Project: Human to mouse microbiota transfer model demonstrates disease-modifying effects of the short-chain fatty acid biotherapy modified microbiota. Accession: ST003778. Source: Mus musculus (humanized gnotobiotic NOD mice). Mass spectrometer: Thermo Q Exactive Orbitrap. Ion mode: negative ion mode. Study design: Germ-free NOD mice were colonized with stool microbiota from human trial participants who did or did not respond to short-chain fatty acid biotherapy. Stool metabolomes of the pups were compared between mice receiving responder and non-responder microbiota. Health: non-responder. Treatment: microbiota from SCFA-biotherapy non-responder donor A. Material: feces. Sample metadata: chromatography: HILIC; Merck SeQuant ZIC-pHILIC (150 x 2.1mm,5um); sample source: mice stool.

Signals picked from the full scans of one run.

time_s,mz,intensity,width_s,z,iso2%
513,255.0709,5.0e5,24,-,-
513,248.0783,4.5e5,19,-,-
513,308.0775,3.6e5,39,-,-
513,111.0450,3.4e5,60,-,-
514,212.0928,1.9e6,21,-,-
514,385.1424,1.7e6,15,1,-
514,206.9967,1.5e6,15,-,-
514,217.0828,1.1e6,15,-,-
514,317.1138,1.1e6,24,-,-
514,356.0927,6.4e5,5,-,-
514,270.1102,6.3e5,37,-,-
514,306.1460,6.1e5,17,-,-
514,290.0670,5.4e5,24,-,-
514,164.0716,4.6e5,27,-,-
514,353.1348,3.6e5,6,-,-
514,219.1752,2.6e5,7,-,-
515,232.0835,1.6e6,15,-,-
515,333.0284,7.3e5,22,-,-
515,326.0883,4.2e5,41,-,-
515,287.1253,3.7e5,19,-,-
516,108.0453,5.6e5,36,-,-
516,381.1304,5.0e5,31,-,-
516,220.0729,4.7e5,31,-,-
516,309.1458,3.9e5,34,-,-
516,291.0715,3.7e5,19,-,-
516,161.0818,2.9e5,7,-,-
517,262.1195,7.0e5,14,-,-
517,339.1207,5.2e5,16,-,-
517,178.0509,4.5e5,43,-,-
517,258.0700,3.7e5,18,-,-
517,263.0954,3.3e5,11,-,-
518,287.0927,2.1e6,15,-,-
518,163.0401,1.4e6,15,-,-
518,221.0125,1.2e6,14,-,-
518,351.1560,4.2e5,22,-,-
518,333.1093,4.0e5,8,-,-
518,317.1338,2.7e5,6,-,-
518,288.0551,2.6e5,9,-,-
518,244.1299,2.1e6,47,-,-
518,299.1250,6.5e5,45,-,-
518,192.5699,6.4e5,14,-,-
518,129.0557,6.1e5,31,-,-
518,132.0665,4.6e5,16,-,-
518,330.6161,3.8e5,8,-,-
518,269.1139,3.7e5,12,-,-
518,349.0926,3.3e5,15,-,-
518,317.0864,3.2e5,9,-,-
518,156.0301,3.1e5,19,-,-
518,244.0720,2.8e5,14,-,-
518,430.1348,2.7e5,12,-,-
519,557.1462,3.8e5,58,-,-
519,131.0443,3.7e5,15,-,-
519,313.1410,3.6e5,18,-,-
519,238.0357,3.5e5,11,-,-
519,212.1035,3.4e5,16,-,-
520,166.0539,7.9e5,44,-,-
520,198.0408,5.5e5,32,-,-
520,278.0672,4.3e5,16,-,-
520,240.0990,3.1e5,22,-,-
520,248.0565,2.6e5,10,-,-
521,318.1185,4.6e5,34,-,-
521,282.1461,4.0e5,23,-,-
521,248.1035,3.7e5,17,-,-
521,137.0355,3.6e5,7,-,-
521,96.0454,3.0e5,9,-,-
522,142.0509,2.1e6,58,-,-
522,177.0676,5.2e5,23,-,-
522,226.1084,3.6e5,7,-,-
522,157.0870,3.6e5,44,-,-
522,426.1417,3.1e5,22,-,-
522,103.0036,3.0e5,9,-,-
523,189.0400,2.4e6,33,-,-
523,298.0915,9.8e5,21,-,-
523,221.0931,5.6e5,29,-,-
523,162.0771,4.8e5,15,-,-
523,161.0589,3.8e5,14,-,-
523,221.0567,3.3e5,15,-,-
524,202.1084,2.3e6,32,1,-
524,191.0019,2.0e6,15,-,-
524,156.0775,1.9e6,14,-,-
524,213.0405,1.0e6,23,-,-
524,379.1242,7.7e5,20,-,-
524,285.1337,5.4e5,44,-,-
524,292.0496,4.2e5,15,-,-
524,197.0562,3.9e5,35,-,-
524,204.0593,3.4e5,20,-,-
524,245.1032,3.3e5,11,-,-
524,350.0888,2.8e5,22,-,-
524,140.0352,2.6e5,10,-,-
525,331.1022,1.7e6,31,-,-
525,157.0505,7.7e5,18,-,-
525,161.0716,5.5e5,15,-,-
525,169.0618,4.9e5,19,-,-
525,117.0193,4.2e5,51,-,-
525,342.0910,3.6e5,15,-,-
525,293.0336,3.5e5,18,-,-
525,353.1348,2.9e5,8,-,-
526,383.1271,5.3e5,31,-,-
526,283.0463,3.9e5,53,-,-
526,356.1338,3.9e5,22,-,-
526,238.1083,3.8e5,30,-,-
526,179.0826,3.5e5,22,-,-
526,199.0806,2.7e5,11,-,-
527,177.0227,2.6e6,19,-,-
527,182.0822,1.4e6,16,-,-
527,409.1184,5.4e5,23,-,-
527,382.1145,3.9e5,50,-,-
527,227.0230,3.4e5,16,-,-
527,202.0439,3.3e5,17,-,-
527,450.1387,3.2e5,20,-,-
527,397.1619,3.8e5,24,-,-
527,379.1496,2.9e5,18,-,-
528,296.0775,5.6e5,14,-,-
528,335.1364,4.4e5,24,-,-
528,331.0839,3.1e5,10,-,-
529,175.0247,2.5e6,15,-,-
529,166.0538,8.4e5,9,-,-
529,351.0388,5.7e5,27,-,-
529,204.0331,4.0e5,34,-,-
529,365.0878,3.4e5,18,-,-
529,290.0970,3.0e5,5,-,-
529,301.0562,2.7e5,11,-,-
530,206.0460,1.5e6,15,-,-
530,117.0557,8.0e5,23,-,-
530,215.1289,4.6e5,14,-,-
530,317.0334,4.5e5,30,-,-
530,656.3987,4.1e5,15,-,-
530,411.1419,3.3e5,19,-,-
530,291.1092,3.2e5,42,-,-
531,212.0564,2.5e6,16,-,-
531,174.0770,1.6e6,36,-,-
531,160.0074,8.8e5,15,-,-
531,161.0588,8.3e5,14,-,-
531,307.1033,4.3e5,29,-,-
531,320.0793,3.6e5,16,-,-
531,396.1026,3.2e5,7,-,-
531,435.1770,3.1e5,10,-,-
531,116.9343,2.9e5,10,-,-
531,278.1148,2.6e5,18,-,-
532,181.0176,2.3e6,15,-,-
532,113.0243,2.1e6,22,-,-
532,408.1150,1.9e6,17,-,-
532,202.0291,1.1e6,15,-,-
532,355.1496,7.9e5,27,-,-
532,277.2172,3.2e5,94,-,-
532,158.0457,3.2e5,34,-,-
532,407.1324,2.7e5,10,-,-
533,99.0450,1.6e6,20,-,-
533,283.1415,1.5e6,18,-,-
533,251.1031,5.0e5,40,-,-
533,276.0872,4.0e5,36,-,-
533,206.0825,3.5e5,28,-,-
533,105.0555,3.4e5,12,-,-
533,398.1101,2.9e5,4,-,-
533,222.1248,2.8e5,15,-,-
533,390.1055,2.8e5,9,-,-
534,157.0141,2.0e6,17,-,-
534,225.1127,5.4e5,45,-,-
534,376.1521,5.4e5,73,-,-
534,205.0353,5.1e5,41,-,-
534,170.0822,5.1e5,37,-,-
534,345.1781,4.7e5,58,-,-
534,289.0650,4.6e5,23,-,-
534,344.1825,3.9e5,45,-,-
534,213.1243,3.5e5,26,-,-
534,317.1967,2.7e5,7,-,-
535,165.0305,1.2e6,17,-,-
535,205.0175,1.0e6,15,-,-
535,281.0660,9.0e5,20,-,-
535,449.1071,5.4e5,15,-,-
535,197.0819,5.2e5,34,-,-
535,341.1346,5.1e5,64,-,-
535,486.2091,5.0e5,77,-,-
535,421.1607,4.7e5,28,-,-
535,398.1448,3.8e5,55,-,-
535,376.1034,3.2e5,13,-,-
535,140.0353,2.7e5,21,-,-
536,261.0619,1.4e6,37,-,-
536,219.0510,1.1e6,36,-,-
536,346.1139,8.8e5,18,-,-
536,207.0663,4.7e5,44,-,-
536,304.0827,3.8e5,18,-,-
536,223.0460,3.5e5,15,-,-
536,349.1404,3.1e5,5,-,-
536,206.0749,2.8e5,13,-,-
536,153.0667,2.7e5,20,-,-
536,308.1129,2.6e5,11,-,-
537,236.0788,4.7e5,15,-,-
537,227.0125,3.9e5,26,-,-
537,381.1663,3.5e5,34,-,-
537,161.0593,7.4e5,5,-,-
537,357.1195,3.9e5,31,-,-
537,264.0182,3.9e5,15,-,-
538,195.0886,8.5e5,13,-,-
538,377.1044,3.0e5,5,-,-
538,344.1347,3.0e5,29,-,-
539,147.0662,2.5e6,30,-,-
539,188.0563,2.4e6,38,-,-
539,193.0175,1.9e6,17,-,-
539,145.0658,7.7e5,15,-,-
